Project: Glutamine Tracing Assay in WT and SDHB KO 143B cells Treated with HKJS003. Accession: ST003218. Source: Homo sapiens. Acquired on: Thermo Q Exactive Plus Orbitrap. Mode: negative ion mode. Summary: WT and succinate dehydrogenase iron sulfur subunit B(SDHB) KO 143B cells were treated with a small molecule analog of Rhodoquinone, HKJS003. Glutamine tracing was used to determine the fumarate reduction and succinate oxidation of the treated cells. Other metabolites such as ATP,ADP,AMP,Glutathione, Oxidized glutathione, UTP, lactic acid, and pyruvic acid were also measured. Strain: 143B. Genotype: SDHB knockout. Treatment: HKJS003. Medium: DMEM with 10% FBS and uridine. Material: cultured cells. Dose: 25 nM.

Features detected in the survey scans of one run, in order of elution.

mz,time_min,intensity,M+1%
139.050,8.50,1.6e5,-
164.046,8.50,1.5e5,-
166.061,8.50,1.5e5,-
160.062,8.50,1.5e5,-
140.046,8.50,1.4e5,-
138.030,8.50,1.3e5,-
174.078,8.50,1.2e5,-
100.003,8.50,1.1e5,-
264.083,8.50,1.0e5,-
124.039,8.50,8.5e4,-
321.131,8.50,8.4e4,-
173.117,8.50,7.6e4,-
115.051,8.50,7.5e4,-
176.082,8.50,7.2e4,-
264.077,8.51,9.0e4,-
333.076,8.53,3.0e5,-
243.062,8.53,1.6e5,-
100.984,8.53,1.1e5,-
296.942,8.53,1.1e5,-
333.060,8.53,8.3e4,-
165.040,8.53,7.6e4,-
113.060,8.53,7.3e4,-
141.091,8.53,5.6e4,-
328.059,8.53,3.5e5,-
334.072,8.53,2.3e5,-
329.055,8.53,8.2e4,-
663.139,8.53,6.0e4,-
295.094,8.53,5.9e4,-
359.169,8.53,5.5e4,-
262.070,8.55,2.4e5,18
119.024,8.55,2.3e5,-
155.042,8.55,1.9e5,-
96.976,8.55,1.8e5,-
183.067,8.55,1.5e5,-
185.082,8.55,1.4e5,-
178.061,8.55,1.3e5,-
158.071,8.55,1.3e5,-
146.054,8.55,1.2e5,-
108.056,8.55,1.2e5,-
174.067,8.55,1.2e5,-
147.030,8.55,1.2e5,-
132.019,8.55,1.1e5,-
156.056,8.55,1.0e5,-
251.105,8.55,9.3e4,-
252.100,8.55,8.5e4,-
142.040,8.55,7.7e4,-
224.094,8.55,7.4e4,-
153.031,8.55,7.1e4,-
127.075,8.55,6.7e4,-
257.116,8.55,6.2e4,-
343.126,8.55,5.5e4,-
641.158,8.56,2.5e5,-
645.176,8.56,1.1e5,-
636.142,8.56,1.1e5,41
304.061,8.56,7.6e4,-
662.143,8.56,7.1e4,-
640.160,8.58,2.5e5,-
613.161,8.58,1.9e5,-
143.045,8.58,1.3e5,-
110.024,8.58,1.1e5,-
169.051,8.58,9.0e4,-
158.035,8.58,7.8e4,-
246.100,8.58,6.8e4,-
312.066,8.58,6.0e4,-
657.128,8.58,5.7e4,38
618.253,8.58,2.4e5,-
647.172,8.58,8.6e4,-
609.254,8.58,7.0e4,-
618.178,8.60,3.8e5,-
152.534,8.60,2.9e5,-
155.042,8.60,2.9e5,-
632.269,8.60,1.8e5,50
225.099,8.60,1.3e5,-
646.284,8.60,1.2e5,-
622.185,8.60,1.0e5,-
170.996,8.60,1.0e5,-
642.158,8.60,9.8e4,-
166.017,8.60,8.2e4,-
155.045,8.60,5.4e4,-
273.086,8.60,1.7e5,-
275.099,8.60,1.2e5,-
619.176,8.62,4.2e5,40
288.066,8.62,2.5e5,-
624.192,8.62,2.3e5,63
637.286,8.62,1.6e5,-
155.541,8.62,1.6e5,-
623.195,8.62,1.6e5,-
293.083,8.62,1.5e5,-
294.080,8.62,1.3e5,-
185.118,8.62,1.1e5,-
604.237,8.62,1.1e5,42
154.086,8.62,1.1e5,-
619.254,8.62,1.1e5,39
77.773,8.62,1.1e5,-
651.301,8.62,9.1e4,-
639.151,8.62,6.0e4,-
234.113,8.62,5.3e4,-
644.168,8.62,5.2e4,-
338.067,8.63,1.5e5,-
614.160,8.63,1.5e5,50
638.284,8.63,1.4e5,32
646.174,8.63,1.4e5,-
635.144,8.63,1.2e5,-
343.083,8.63,1.1e5,-
254.078,8.63,1.0e5,-
617.170,8.63,9.1e4,-
242.105,8.63,8.7e4,-
652.300,8.63,8.6e4,41
616.170,8.63,7.1e4,-
331.069,8.63,5.6e4,-
134.057,8.65,2.0e5,-
174.031,8.65,1.9e5,-
291.084,8.65,1.3e5,-
259.095,8.65,1.1e5,-
76.519,8.65,1.0e5,-
335.075,8.65,1.0e5,-
524.142,8.65,7.5e4,-
623.270,8.65,2.3e5,-
624.268,8.65,1.6e5,37
305.907,8.65,6.8e4,-
610.252,8.65,5.8e4,-
276.096,8.65,5.6e4,-
647.285,8.65,5.1e4,-
278.103,8.67,4.1e5,-
152.046,8.67,1.8e5,-
101.018,8.67,1.5e5,-
344.080,8.67,1.1e5,-
203.093,8.67,1.0e5,-
311.271,8.67,6.9e4,-
310.920,8.67,6.7e4,-
233.116,8.67,6.6e4,-
369.008,8.67,6.4e4,-
311.295,8.67,6.1e4,-
289.063,8.67,6.0e4,-
227.105,8.67,5.8e4,-
256.084,8.67,5.8e4,-
315.091,8.67,5.8e4,-
269.116,8.67,5.6e4,-
361.119,8.67,5.2e4,-
344.033,8.67,5.1e4,-
549.129,8.67,5.0e4,-
543.114,8.67,5.0e4,-
135.055,8.69,3.3e5,-
521.133,8.69,3.0e5,38
198.078,8.69,2.9e5,-
527.147,8.69,2.0e5,19
72.008,8.69,1.6e5,-
94.029,8.69,1.2e5,-
196.072,8.69,9.6e4,-
244.084,8.69,9.6e4,-
187.097,8.69,8.8e4,-
236.105,8.69,8.2e4,-
252.100,8.69,7.7e4,-
356.030,8.69,7.5e4,-
276.102,8.69,7.3e4,-
307.114,8.69,6.6e4,-
355.033,8.69,6.1e4,-
288.057,8.69,5.3e4,-
529.119,8.70,5.4e4,-
110.984,8.72,3.3e5,-
174.032,8.72,3.1e5,-
526.150,8.72,3.0e5,-
97.110,8.72,1.8e5,-
322.091,8.72,9.5e4,-
319.088,8.72,8.7e4,-
468.130,8.72,1.1e5,-
173.044,8.74,4.2e5,-
326.112,8.74,3.5e5,-
119.029,8.74,2.3e5,-
324.105,8.74,1.3e5,-
267.072,8.74,1.1e5,-
160.043,8.74,1.0e5,-
236.096,8.74,9.9e4,-
323.109,8.74,8.0e4,-
473.146,8.74,7.5e4,13
321.095,8.74,1.9e5,-
325.115,8.74,1.8e5,-
489.143,8.74,7.4e4,-
495.157,8.74,6.1e4,-
118.032,8.76,3.2e5,-
213.017,8.76,2.0e5,-
195.033,8.76,1.4e5,-
327.109,8.76,1.3e5,-
123.044,8.76,1.2e5,-
361.047,8.76,9.8e4,-
360.050,8.76,9.0e4,-
251.105,8.76,8.2e4,-
282.112,8.76,7.0e4,-
268.096,8.76,6.8e4,-
238.128,8.76,6.2e4,-
269.116,8.76,5.9e4,-
256.095,8.76,5.1e4,-
397.115,8.77,2.2e5,9
229.084,8.77,9.5e4,-
494.160,8.77,6.6e4,-
151.070,8.79,2.9e5,-
151.121,8.79,2.9e5,-
214.073,8.79,2.8e5,-
137.035,8.79,2.1e5,-
152.119,8.79,2.0e5,-
